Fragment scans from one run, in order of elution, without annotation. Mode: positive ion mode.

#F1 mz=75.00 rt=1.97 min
60.0447 / 999; 59.0594 / 776; 61.0405 / 321; 55.0547 / 148; 57.0566 / 123; 72.0812 / 69; 56.0495 / 60; 58.0661 / 60; 53.0034 / 58; 70.0650 / 49.

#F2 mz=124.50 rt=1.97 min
58.0658 / 999; 118.0874 / 737; 84.0816 / 575; 72.0812 / 511; 70.0659 / 323; 55.0551 / 315; 59.0730 / 230; 56.0503 / 209; 60.0455 / 138; 114.0667 / 137; 102.0558 / 90; 71.0663 / 88; 57.0581 / 88; 104.1069 / 85; 61.0115 / 78; 80.9479 / 71; 85.0791 / 70; 83.0608 / 65; 116.0707 / 60; 61.0396 / 59; 98.0999 / 52; 119.0882 / 50; 60.0805 / 49; 84.0452 / 48; 68.0501 / 43.

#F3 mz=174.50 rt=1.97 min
169.0371 / 999; 157.0979 / 878; 70.0659 / 817; 162.1136 / 748; 141.0416 / 504; 152.0106 / 346; 118.0874 / 269; 158.1042 / 268; 135.0038 / 264; 84.0813 / 219; 166.0854 / 216; 130.0874 / 197; 126.0297 / 192; 85.0290 / 177; 116.0718 / 171; 103.0402 / 158; 80.9486 / 142; 145.0514 / 130; 143.1187 / 125; 59.0641 / 124; 56.0507 / 110; 163.0601 / 106; 96.0203 / 102; 160.1344 / 94; 160.0986 / 93; 60.0820 / 93; 84.0455 / 89; 163.1166 / 85; 98.0354 / 84; 111.0902 / 84; 124.0149 / 81; 127.0395 / 79; 58.0664 / 76; 110.0728 / 76; 162.0531 / 74; 171.0770 / 73.

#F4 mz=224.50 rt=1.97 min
203.0516 / 999; 144.1018 / 906; 135.0025 / 469; 169.0351 / 326; 191.0169 / 217; 204.0562 / 169; 80.9473 / 167; 157.0963 / 140; 145.1050 / 121; 205.1587 / 115; 162.0509 / 72; 149.0230 / 68; 219.1723 / 67; 217.1282 / 67; 70.0655 / 64; 141.0411 / 58; 127.1227 / 58; 166.0851 / 57; 158.0945 / 55; 82.9439 / 55; 90.9753 / 54; 212.9975 / 52; 220.1825 / 47; 84.0818 / 42; 152.0088 / 41.

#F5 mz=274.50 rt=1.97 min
149.0236 / 999; 135.0029 / 954; 203.0538 / 786; 80.9472 / 700; 212.9998 / 489; 234.9817 / 419; 262.1299 / 396; 162.0508 / 349; 82.9437 / 284; 150.0264 / 160; 96.9212 / 148; 216.1223 / 146; 150.9762 / 133; 258.1128 / 131; 104.1057 / 120; 225.0352 / 116; 263.1319 / 106; 244.1207 / 102; 267.0601 / 98; 104.9912 / 94; 221.0178 / 89; 144.1016 / 88; 165.0144 / 86; 90.9759 / 84; 205.0872 / 84; 214.0038 / 80; 270.9647 / 79; 194.0227 / 78; 204.0554 / 77; 269.0777 / 70; 235.9852 / 68; 121.0281 / 63; 250.9566 / 63; 124.9996 / 63; 118.0885 / 54; 98.9185 / 53.

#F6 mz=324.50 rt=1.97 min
135.0029 / 999; 203.0536 / 357; 234.9819 / 241; 162.0506 / 165; 80.9480 / 155; 270.9610 / 104; 213.0002 / 102; 169.0357 / 85; 302.1247 / 75; 150.9755 / 65; 194.0219 / 62; 82.9450 / 44; 301.1390 / 44.

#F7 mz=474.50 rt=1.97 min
135.0024 / 999; 234.9818 / 962; 270.9603 / 442; 341.0187 / 359; 424.9962 / 306; 162.0503 / 267; 403.0096 / 247; 429.0923 / 246; 445.1194 / 246; 212.9999 / 204; 359.0309 / 203; 80.9471 / 193; 404.9569 / 183; 198.8617 / 175; 346.9961 / 167; 304.9750 / 164; 194.0216 / 160; 203.0521 / 159; 292.9408 / 155; 191.0393 / 151; 196.8662 / 146; 256.8203 / 146; 342.0216 / 145; 221.0856 / 145; 272.9564 / 143; 254.8215 / 136; 150.9772 / 133; 207.0320 / 130; 315.0042 / 130; 250.9561 / 128; 460.9765 / 124; 350.8987 / 123; 446.1229 / 119; 362.9348 / 118; 306.9682 / 117; 286.9362 / 116.

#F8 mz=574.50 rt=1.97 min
234.9810 / 999; 135.0028 / 879; 446.9745 / 740; 270.9607 / 576; 403.0078 / 510; 350.8979 / 486; 359.0331 / 424; 540.9092 / 422; 203.0538 / 420; 346.9934 / 420; 462.9231 / 407; 315.0080 / 362; 424.9960 / 339; 304.9770 / 328; 256.8219 / 317; 292.9394 / 303; 404.9516 / 300; 504.9378 / 299; 482.9558 / 283; 250.9556 / 268; 352.8989 / 265; 520.9223 / 257; 325.0134 / 245; 150.9771 / 238; 162.0511 / 235; 542.9103 / 226; 410.8550 / 189; 254.8241 / 189; 518.9327 / 185; 272.9547 / 181; 372.7393 / 180; 191.0396 / 178; 506.9284 / 176; 366.8736 / 173; 408.8593 / 172; 362.9372 / 170.

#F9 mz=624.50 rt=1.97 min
446.9754 / 999; 135.0040 / 650; 234.9830 / 621; 611.1821 / 580; 504.9364 / 561; 598.8695 / 504; 203.0544 / 489; 404.9528 / 477; 540.9114 / 459; 610.1835 / 430; 350.9028 / 412; 355.0709 / 398; 359.0348 / 387; 270.9590 / 370; 564.8890 / 346; 424.9936 / 343; 600.8648 / 340; 542.9080 / 325; 562.8970 / 311; 346.9970 / 306; 292.9405 / 294; 612.1814 / 289; 403.0185 / 284; 352.8979 / 275; 578.8785 / 264; 304.9775 / 254; 462.9324 / 245; 520.9121 / 242; 556.8804 / 234; 315.0024 / 227; 447.9815 / 223; 460.9745 / 213; 408.8590 / 206; 592.8657 / 189; 150.9777 / 186; 574.9305 / 183.

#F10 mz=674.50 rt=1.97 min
446.9759 / 999; 203.0544 / 816; 462.9388 / 600; 135.0044 / 584; 234.9842 / 569; 504.9333 / 516; 622.8421 / 472; 404.9588 / 431; 350.9024 / 391; 620.8539 / 336; 270.9687 / 336; 346.9972 / 306; 359.0338 / 280; 292.9443 / 280; 578.8710 / 273; 562.8936 / 256; 424.9911 / 255; 352.8991 / 252; 542.9088 / 240; 250.9529 / 222; 194.0228 / 218; 482.9470 / 216; 403.0145 / 214; 506.9341 / 204; 304.9765 / 201; 308.8865 / 200; 306.9771 / 199; 484.9405 / 199; 564.8970 / 198; 256.8235 / 194; 447.9779 / 190; 406.9562 / 189; 410.8523 / 188; 540.9205 / 185; 315.0065 / 181; 219.0277 / 180.

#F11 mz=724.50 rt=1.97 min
203.0537 / 999; 446.9730 / 935; 638.8049 / 682; 504.9356 / 582; 658.8160 / 524; 135.0038 / 468; 636.8243 / 452; 562.8965 / 445; 460.9724 / 407; 359.0348 / 404; 219.0256 / 389; 620.8566 / 365; 350.9017 / 363; 596.7985 / 357; 404.9563 / 356; 462.9513 / 355; 520.9036 / 355; 622.8527 / 355; 506.9290 / 351; 410.8552 / 330; 656.8162 / 322; 674.8013 / 310; 424.9993 / 304; 304.9773 / 295; 660.8173 / 270; 542.9055 / 263; 352.9006 / 263; 518.9684 / 262; 578.8580 / 253; 270.9607 / 251; 562.7435 / 250; 524.7792 / 250; 408.8536 / 238; 678.8300 / 231; 698.7885 / 228; 516.9782 / 225.

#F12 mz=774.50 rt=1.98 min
203.0515 / 999; 680.8012 / 724; 446.9716 / 715; 562.8856 / 516; 504.9316 / 511; 682.7983 / 497; 678.8068 / 476; 666.5398 / 380; 620.8490 / 375; 359.0315 / 375; 219.0252 / 359; 492.6548 / 338; 664.5314 / 330; 694.7870 / 328; 608.5637 / 325; 606.5665 / 314; 662.5336 / 301; 696.7701 / 299; 550.6132 / 283; 578.8583 / 280; 490.6517 / 280; 622.8505 / 277; 135.0030 / 277; 584.7308 / 273; 716.7895 / 272; 604.5650 / 269; 548.6179 / 265; 462.9440 / 264; 680.5070 / 261; 564.8934 / 260; 722.4946 / 258; 383.1127 / 255; 580.8457 / 254; 668.5272 / 253; 714.7618 / 251; 600.8559 / 245.

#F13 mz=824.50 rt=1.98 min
203.0537 / 999; 680.7944 / 744; 620.8447 / 596; 622.8527 / 466; 504.9300 / 437; 738.7631 / 417; 446.9756 / 401; 638.8118 / 372; 562.9029 / 363; 754.7368 / 352; 383.1188 / 338; 219.0287 / 331; 812.7443 / 320; 736.7694 / 301; 740.7671 / 275; 776.7430 / 269; 678.8129 / 264; 752.7616 / 252; 636.8254 / 251; 359.0321 / 249; 520.9036 / 245; 564.8866 / 233; 774.7505 / 233; 772.7616 / 229; 698.7965 / 222; 760.8760 / 219; 790.8681 / 218; 750.7761 / 216; 788.8820 / 214; 822.7711 / 209; 739.7867 / 207; 756.7389 / 205; 764.8483 / 205; 682.8265 / 203; 778.5914 / 202; 802.4008 / 202.

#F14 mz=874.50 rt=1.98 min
203.0541 / 999; 678.8054 / 599; 680.8105 / 559; 796.7225 / 521; 794.7325 / 504; 682.8243 / 454; 850.7941 / 452; 816.5560 / 420; 814.6769 / 397; 383.1192 / 386; 808.7964 / 380; 732.8860 / 376; 858.8995 / 360; 770.8193 / 357; 857.6859 / 342; 219.0290 / 342; 832.7035 / 339; 834.7015 / 324; 696.7544 / 318; 784.7935 / 312; 694.7685 / 310; 800.7363 / 310; 798.7313 / 310; 843.8224 / 303; 620.8450 / 280; 690.9493 / 279; 820.5479 / 275; 860.6635 / 266; 789.8407 / 263; 740.7673 / 262; 863.5485 / 259; 644.6826 / 258; 622.8567 / 253; 854.5247 / 249; 826.8395 / 245; 848.8336 / 242.

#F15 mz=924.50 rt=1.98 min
203.0507 / 999; 738.7700 / 666; 383.1141 / 572; 740.7585 / 525; 904.7780 / 499; 678.8011 / 456; 856.7089 / 452; 680.8069 / 426; 796.7293 / 420; 872.6626 / 352; 219.0260 / 350; 910.7996 / 314; 756.7372 / 305; 834.5223 / 302; 733.7887 / 300; 620.8432 / 298; 854.6847 / 298; 636.8228 / 280; 910.6313 / 280; 798.7104 / 280; 887.8063 / 270; 888.7483 / 269; 850.7703 / 263; 906.5825 / 262; 730.7318 / 260; 900.6577 / 260; 906.7759 / 255; 716.7775 / 249; 922.7003 / 247; 908.7971 / 247; 682.7872 / 243; 885.6354 / 242; 748.8523 / 239; 696.7697 / 238; 834.6642 / 235; 826.9958 / 235.

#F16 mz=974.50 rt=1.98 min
203.0550 / 999; 862.8043 / 841; 798.4414 / 640; 914.6366 / 611; 383.1172 / 602; 784.4366 / 542; 922.7654 / 534; 678.8043 / 526; 680.8110 / 505; 774.6882 / 488; 821.8273 / 444; 868.7613 / 420; 964.7308 / 418; 868.6606 / 409; 920.8184 / 408; 796.7300 / 404; 798.7257 / 391; 958.8171 / 389; 951.8709 / 388; 932.8331 / 385; 800.7509 / 381; 861.8132 / 381; 956.6607 / 375; 890.5941 / 374; 764.8326 / 361; 219.0292 / 361; 696.8141 / 354; 946.8708 / 350; 872.6156 / 348; 934.8525 / 347; 780.4604 / 342; 890.8021 / 340; 832.8513 / 339; 961.6918 / 339; 886.7902 / 337; 948.6973 / 334.

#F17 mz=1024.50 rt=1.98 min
203.0520 / 999; 1020.7382 / 975; 680.7977 / 780; 784.4288 / 774; 782.4338 / 773; 936.7988 / 703; 1008.5675 / 689; 927.7347 / 683; 678.8237 / 658; 758.6977 / 631; 875.8797 / 608; 892.7906 / 599; 796.4177 / 583; 891.6451 / 583; 1004.6505 / 580; 780.4730 / 579; 938.8319 / 559; 1021.6579 / 547; 870.9514 / 541; 780.4133 / 531; 1008.4150 / 528; 219.0276 / 503; 837.8345 / 500; 834.4869 / 496; 812.6974 / 492; 912.7391 / 483; 786.4407 / 480; 825.7742 / 478; 1018.6553 / 475; 1008.8115 / 474; 982.8917 / 469; 985.6577 / 466; 934.4969 / 458; 800.6929 / 455; 884.7259 / 441; 1019.6877 / 441.

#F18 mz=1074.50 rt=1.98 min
203.0538 / 999; 1056.6696 / 662; 888.7924 / 606; 968.6752 / 556; 814.7048 / 486; 986.7358 / 479; 1054.5753 / 468; 952.7120 / 460; 1059.7328 / 428; 930.6152 / 427; 1066.5094 / 414; 383.1232 / 409; 962.7669 / 394; 1005.7457 / 391; 984.6503 / 386; 798.7323 / 383; 1058.6106 / 372; 933.6682 / 361; 986.6257 / 360; 976.8538 / 356; 894.5931 / 353; 1018.6066 / 351; 1000.8044 / 349; 978.7401 / 344; 850.4918 / 335; 848.6725 / 334; 925.8011 / 334; 988.7197 / 333; 980.7379 / 331; 1060.6853 / 331; 892.5837 / 329; 1034.6992 / 328; 950.6804 / 327; 1022.6998 / 325; 1023.8474 / 324; 920.6582 / 321.

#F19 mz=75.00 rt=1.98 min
60.0447 / 999; 59.0595 / 664; 61.0408 / 273; 55.0553 / 90; 72.0811 / 81; 58.0655 / 67; 57.0587 / 59; 56.0493 / 55; 53.0030 / 47; 70.0655 / 41.

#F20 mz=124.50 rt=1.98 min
58.0659 / 999; 118.0876 / 739; 84.0815 / 552; 72.0816 / 504; 70.0664 / 341; 55.0549 / 282; 56.0508 / 256; 114.0680 / 246; 60.0457 / 228; 59.0732 / 172; 116.0710 / 106; 80.9482 / 104; 119.0898 / 101; 57.0579 / 97; 102.0569 / 88; 61.0398 / 72; 83.0598 / 65; 84.0469 / 61; 104.1080 / 60; 104.0528 / 56; 60.0801 / 53; 98.0967 / 53; 61.0125 / 51; 85.0823 / 40.

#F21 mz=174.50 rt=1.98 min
169.0366 / 999; 157.0983 / 836; 70.0660 / 764; 162.1131 / 638; 141.0416 / 440; 152.0105 / 359; 135.0041 / 270; 118.0870 / 253; 158.1026 / 216; 84.0818 / 213; 130.0889 / 197; 166.0843 / 190; 126.0300 / 186; 116.0710 / 179; 85.0297 / 175; 163.0520 / 165; 103.0403 / 144; 160.0974 / 141; 143.1191 / 138; 59.0611 / 133; 80.9486 / 124; 56.0510 / 110; 170.0394 / 110; 60.0812 / 107; 145.0497 / 96; 110.0723 / 94; 171.0764 / 91; 96.0210 / 81; 149.0238 / 77; 111.0946 / 73; 163.1172 / 71; 102.0943 / 70; 98.0361 / 70; 58.0659 / 70; 162.0524 / 69; 160.1332 / 67.

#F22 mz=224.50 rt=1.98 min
203.0517 / 999; 144.1012 / 841; 135.0029 / 497; 169.0352 / 370; 80.9474 / 239; 204.0563 / 235; 191.0188 / 215; 157.0964 / 143; 205.1586 / 132; 145.1029 / 115; 149.0226 / 103; 162.0503 / 85; 82.9436 / 76; 212.9979 / 76; 219.1752 / 75; 205.0579 / 70; 211.1510 / 59; 159.0625 / 58; 160.0964 / 55; 127.1223 / 55; 220.1803 / 53; 70.0660 / 53; 90.9752 / 50; 152.0101 / 49; 217.1287 / 49; 166.0889 / 46; 141.0395 / 44.

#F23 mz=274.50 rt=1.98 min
135.0031 / 999; 149.0244 / 987; 203.0546 / 859; 80.9471 / 583; 213.0010 / 545; 234.9834 / 451; 162.0513 / 362; 262.1287 / 361; 82.9443 / 233; 258.1112 / 165; 150.9772 / 160; 216.1244 / 153; 150.0274 / 149; 221.0205 / 138; 96.9216 / 138; 244.1198 / 119; 104.9909 / 104; 204.0581 / 102; 267.0646 / 101; 225.0367 / 90; 165.0132 / 89; 194.0222 / 76; 205.0853 / 75; 164.9212 / 70; 144.1032 / 70; 104.1078 / 67; 90.9759 / 59; 118.0863 / 59; 174.0148 / 57; 214.0025 / 57; 98.9175 / 56; 166.0809 / 51; 263.1364 / 51; 158.9652 / 50; 270.9704 / 50; 136.0069 / 50.

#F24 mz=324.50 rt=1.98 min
135.0028 / 999; 203.0536 / 380; 234.9821 / 253; 162.0505 / 170; 80.9474 / 117; 212.9991 / 115; 270.9615 / 110; 169.0359 / 78; 302.1223 / 75; 150.9778 / 71; 194.0207 / 61; 136.0076 / 53; 191.0400 / 46.

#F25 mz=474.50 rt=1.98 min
135.0020 / 999; 234.9812 / 946; 270.9583 / 683; 403.0060 / 408; 359.0281 / 379; 341.0169 / 341; 424.9899 / 303; 445.1173 / 274; 162.0494 / 274; 304.9733 / 244; 404.9494 / 243; 429.0826 / 235; 292.9395 / 231; 272.9531 / 225; 203.0512 / 224; 212.9955 / 210; 346.9932 / 210; 196.8619 / 201; 256.8195 / 200; 314.7811 / 196; 430.0844 / 194; 460.9676 / 194; 325.0063 / 191; 80.9466 / 180; 308.8746 / 164; 150.9747 / 162; 191.0388 / 152; 194.0230 / 149; 198.8599 / 149; 306.9712 / 147; 369.1197 / 144; 221.0825 / 142; 286.9312 / 142; 254.8237 / 139; 350.8996 / 135; 147.0651 / 129.

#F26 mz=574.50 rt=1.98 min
234.9851 / 999; 135.0038 / 693; 446.9758 / 576; 403.0087 / 410; 350.9000 / 387; 270.9616 / 357; 292.9425 / 353; 346.9962 / 345; 424.9942 / 340; 359.0316 / 338; 540.9158 / 310; 352.8991 / 292; 304.9771 / 270; 504.9306 / 261; 404.9589 / 259; 542.9051 / 246; 462.9303 / 234; 482.9544 / 213; 203.0528 / 203; 520.9122 / 184; 518.9498 / 181; 506.9319 / 179; 408.8570 / 176; 256.8269 / 171; 315.0066 / 170; 250.9572 / 170; 366.8807 / 169; 213.0013 / 166; 325.0182 / 153; 150.9773 / 147; 368.8697 / 138; 162.0527 / 134; 558.8832 / 129; 410.8572 / 126; 406.9516 / 123; 556.8807 / 120.

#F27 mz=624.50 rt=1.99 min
446.9785 / 999; 135.0036 / 632; 234.9836 / 630; 610.1799 / 544; 540.9077 / 532; 600.8641 / 523; 350.9027 / 450; 359.0299 / 441; 404.9552 / 438; 598.8749 / 433; 611.1819 / 420; 203.0541 / 417; 562.8926 / 405; 542.9086 / 397; 270.9612 / 385; 504.9327 / 373; 424.9964 / 325; 462.9446 / 322; 482.9507 / 318; 578.8689 / 309; 355.0733 / 306; 403.0163 / 303; 612.1854 / 294; 520.9005 / 262; 602.8663 / 259; 564.8959 / 257; 292.9441 / 248; 352.9010 / 238; 576.9050 / 231; 516.9669 / 227; 408.8586 / 226; 346.9973 / 224; 304.9789 / 207; 410.8544 / 198; 256.8231 / 197; 556.8839 / 191.

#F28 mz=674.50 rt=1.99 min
446.9736 / 999; 203.0523 / 631; 504.9283 / 477; 234.9793 / 440; 135.0018 / 420; 622.8423 / 401; 656.8269 / 372; 620.8527 / 331; 304.9740 / 331; 404.9552 / 324; 658.8248 / 306; 350.8948 / 305; 562.8867 / 302; 654.9313 / 291; 462.9477 / 268; 403.0172 / 248; 359.0341 / 242; 564.8848 / 241; 520.9111 / 225; 580.8505 / 225; 616.8411 / 218; 460.9831 / 215; 614.8516 / 214; 424.9963 / 212; 346.9986 / 210; 652.9343 / 206; 270.9626 / 206; 600.8642 / 198; 366.8754 / 197; 650.9778 / 196; 542.9137 / 195; 352.8978 / 191; 660.8281 / 183; 191.0387 / 183; 482.9517 / 181; 504.7892 / 175.

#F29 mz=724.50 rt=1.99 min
203.0543 / 999; 504.9319 / 980; 620.8505 / 790; 446.9758 / 684; 359.0317 / 639; 135.0032 / 624; 678.8034 / 605; 658.8141 / 595; 540.9080 / 560; 622.8494 / 532; 638.8025 / 516; 636.8121 / 490; 542.9055 / 479; 404.9572 / 449; 660.8237 / 412; 516.9689 / 397; 562.8975 / 382; 672.9596 / 382; 674.7989 / 365; 520.9117 / 351; 460.9650 / 349; 219.0270 / 344; 656.8299 / 338; 462.9527 / 327; 564.8869 / 324; 698.7604 / 319; 674.9324 / 318; 640.8058 / 315; 676.8009 / 314; 578.8730 / 311; 636.9876 / 310; 584.7334 / 307; 350.9001 / 293; 410.8549 / 285; 556.8754 / 284; 424.9986 / 276.

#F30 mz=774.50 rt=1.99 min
203.0525 / 999; 383.1190 / 357; 446.9777 / 232; 219.0259 / 231; 542.9100 / 219; 359.0263 / 219; 620.8530 / 205; 430.6976 / 204; 606.5648 / 195; 696.7850 / 182; 562.8950 / 176; 540.9081 / 172; 504.9372 / 158; 722.4813 / 156; 678.8118 / 150; 578.8672 / 147; 608.5734 / 146; 562.5887 / 143; 692.8245 / 135; 668.5187 / 135; 256.8220 / 133; 664.5163 / 133; 580.8802 / 131; 690.8423 / 130; 680.8012 / 129; 666.5236 / 125; 698.7538 / 122; 716.7900 / 121; 135.0038 / 121; 546.6187 / 120; 636.8473 / 120; 564.8994 / 118; 566.9149 / 118; 462.9337 / 113; 520.9152 / 113; 720.7490 / 111.

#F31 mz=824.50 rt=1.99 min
203.0542 / 999; 620.8470 / 561; 622.8492 / 452; 680.7972 / 435; 678.8113 / 351; 562.8961 / 299; 383.1210 / 295; 772.7314 / 292; 738.7753 / 284; 638.8185 / 281; 636.8373 / 253; 219.0290 / 250; 658.8317 / 232; 696.7937 / 232; 446.9799 / 224; 682.8008 / 221; 736.7719 / 219; 504.9358 / 216; 564.8843 / 215; 506.9314 / 207; 660.8217 / 203; 752.7866 / 202; 754.7341 / 198; 359.0300 / 190; 681.8136 / 189; 740.7717 / 186; 810.7148 / 182; 634.8598 / 179; 586.7330 / 175; 704.7928 / 173; 750.7998 / 167; 698.7889 / 165; 744.8924 / 160; 644.6888 / 155; 672.9659 / 155; 774.7376 / 154.

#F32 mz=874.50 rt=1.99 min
203.0545 / 999; 680.8058 / 859; 678.8043 / 652; 620.8423 / 459; 682.8111 / 454; 812.7040 / 442; 736.7753 / 338; 826.8234 / 329; 738.7626 / 325; 796.7426 / 323; 694.7860 / 322; 822.9039 / 306; 219.0273 / 301; 798.7273 / 280; 383.1158 / 270; 776.7221 / 263; 696.7722 / 263; 712.7591 / 259; 674.8911 / 251; 834.8266 / 250; 786.8643 / 243; 740.7762 / 242; 782.7438 / 240; 636.8249 / 238; 658.6512 / 236; 658.9707 / 236; 622.8469 / 235; 734.8537 / 234; 818.8528 / 232; 724.6911 / 231; 562.9109 / 230; 681.8312 / 221; 826.9803 / 220; 834.6896 / 219; 586.7316 / 216; 848.8582 / 208.

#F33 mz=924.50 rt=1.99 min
203.0532 / 999; 383.1154 / 639; 620.8431 / 426; 680.8015 / 412; 740.7664 / 364; 622.8391 / 355; 696.7715 / 333; 219.0268 / 314; 694.7670 / 304; 770.8881 / 304; 678.8022 / 302; 874.7506 / 271; 738.8035 / 257; 748.8640 / 257; 692.8802 / 249; 904.8074 / 245; 908.7867 / 238; 889.8178 / 234; 794.7628 / 230; 902.8613 / 230; 906.7473 / 229; 830.5791 / 227; 872.6946 / 226; 810.7413 / 225; 656.8120 / 215; 836.7250 / 213; 660.8151 / 210; 868.8245 / 208; 796.7230 / 207; 796.5146 / 206; 839.8832 / 205; 911.9800 / 205; 758.7405 / 202; 755.7939 / 201; 736.7507 / 200; 820.8848 / 195.

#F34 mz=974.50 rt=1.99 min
203.0508 / 999; 870.6542 / 525; 796.7382 / 524; 383.1126 / 509; 962.5945 / 437; 782.4473 / 436; 219.0277 / 415; 900.9199 / 400; 926.6004 / 394; 854.7469 / 388; 886.7748 / 386; 884.8312 / 374; 882.7351 / 365; 678.8065 / 358; 954.6572 / 354; 780.4587 / 351; 968.6633 / 344; 680.8296 / 339; 907.7755 / 335; 960.6049 / 332; 904.8324 / 324; 862.8159 / 316; 922.7662 / 316; 799.6902 / 314; 915.8146 / 313; 840.9913 / 311; 941.7343 / 307; 738.7714 / 303; 898.8005 / 301; 962.7871 / 297; 885.7919 / 297; 754.7610 / 295; 796.4184 / 292; 794.7228 / 291; 848.7264 / 280; 918.6607 / 280.

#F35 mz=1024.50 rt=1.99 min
203.0526 / 999; 383.1127 / 767; 1000.7471 / 655; 928.5767 / 619; 830.6800 / 572; 782.4402 / 544; 219.0261 / 521; 780.4414 / 519; 905.7668 / 516; 964.7629 / 492; 836.8119 / 484; 1006.6390 / 472; 920.7438 / 466; 698.7846 / 451; 800.4194 / 447; 784.4542 / 444; 798.4250 / 408; 892.6630 / 402; 872.8383 / 401; 1017.6072 / 401; 777.7228 / 390; 944.9118 / 386; 926.6449 / 385; 796.7029 / 382; 794.7076 / 381; 696.7590 / 381; 680.7897 / 377; 858.6658 / 370; 1003.6297 / 370; 1003.7400 / 370; 906.9397 / 368; 994.8134 / 368; 930.6348 / 358; 994.9489 / 356; 834.5141 / 352; 952.4597 / 350.

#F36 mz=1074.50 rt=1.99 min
203.0533 / 999; 1058.6583 / 788; 960.8651 / 743; 383.1157 / 688; 891.7089 / 612; 219.0275 / 574; 984.7040 / 567; 944.6915 / 553; 1039.7574 / 525; 1060.5896 / 510; 1052.1921 / 509; 1024.6918 / 504; 1062.8600 / 492; 780.4583 / 490; 1018.6362 / 481; 944.9157 / 479; 966.7548 / 469; 1020.5637 / 460; 1020.7811 / 460; 1001.6464 / 456; 822.7406 / 450; 964.6946 / 447; 986.6430 / 435; 1054.2808 / 412; 1048.7164 / 411; 678.8009 / 411; 798.8092 / 410; 854.6731 / 405; 906.8074 / 397; 1070.7841 / 392; 1053.0535 / 389; 1051.9424 / 389; 1038.7015 / 387; 962.7360 / 374; 945.8666 / 369; 1012.7644 / 363.

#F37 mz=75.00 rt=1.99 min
60.0433 / 999; 59.0565 / 702; 61.0392 / 352; 55.0544 / 135; 72.0811 / 116; 57.0557 / 88; 53.0011 / 87; 58.0640 / 60; 70.0637 / 60; 56.0489 / 51; 53.0383 / 44.

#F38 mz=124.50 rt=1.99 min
58.0652 / 999; 118.0877 / 746; 72.0814 / 507; 84.0803 / 466; 70.0658 / 330; 55.0546 / 270; 59.0725 / 253; 56.0499 / 226; 84.0453 / 186; 60.0454 / 174; 114.0677 / 142; 102.0558 / 119; 61.0384 / 97; 61.0105 / 95; 119.0902 / 86; 57.0572 / 71; 80.9486 / 68; 85.0817 / 67; 71.0613 / 63; 104.1089 / 57; 83.0609 / 53; 116.0727 / 48; 73.0843 / 48; 121.0356 / 47; 86.0687 / 46; 104.0542 / 44.

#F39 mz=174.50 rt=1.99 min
169.0359 / 999; 157.0983 / 898; 70.0656 / 871; 162.1128 / 750; 141.0413 / 476; 152.0090 / 372; 135.0036 / 274; 166.0848 / 256; 116.0711 / 244; 118.0864 / 244; 158.0996 / 221; 84.0819 / 200; 126.0304 / 194; 130.0885 / 190; 85.0294 / 165; 143.1183 / 155; 103.0406 / 146; 163.0582 / 137; 160.0972 / 135; 80.9481 / 121; 170.0367 / 111; 145.0512 / 111; 59.0619 / 100; 163.1160 / 100; 160.1332 / 99; 56.0502 / 99; 96.0196 / 90; 110.0725 / 87; 111.0921 / 86; 130.0520 / 80; 60.0815 / 79; 170.0909 / 74; 149.0244 / 71; 127.0385 / 65; 71.0681 / 65; 124.0135 / 61.

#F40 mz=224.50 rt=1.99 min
203.0521 / 999; 144.1019 / 704; 135.0030 / 458; 169.0356 / 330; 191.0174 / 202; 80.9481 / 178; 157.0972 / 142; 205.1575 / 126; 204.0560 / 124; 212.9994 / 81; 145.1038 / 76; 149.0233 / 68; 82.9459 / 67; 217.1201 / 62; 70.0658 / 61; 162.0497 / 57; 127.1206 / 53; 219.1778 / 52; 158.1092 / 49; 90.9772 / 48; 205.0618 / 41.

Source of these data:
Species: Homo sapiens
Instrument: TripleTOF 5600+
Study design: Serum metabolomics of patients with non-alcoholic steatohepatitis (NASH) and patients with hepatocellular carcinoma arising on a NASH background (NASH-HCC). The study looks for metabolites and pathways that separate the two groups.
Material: serum
Clinical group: NASH without carcinoma
Method: SWATH positive mode
Data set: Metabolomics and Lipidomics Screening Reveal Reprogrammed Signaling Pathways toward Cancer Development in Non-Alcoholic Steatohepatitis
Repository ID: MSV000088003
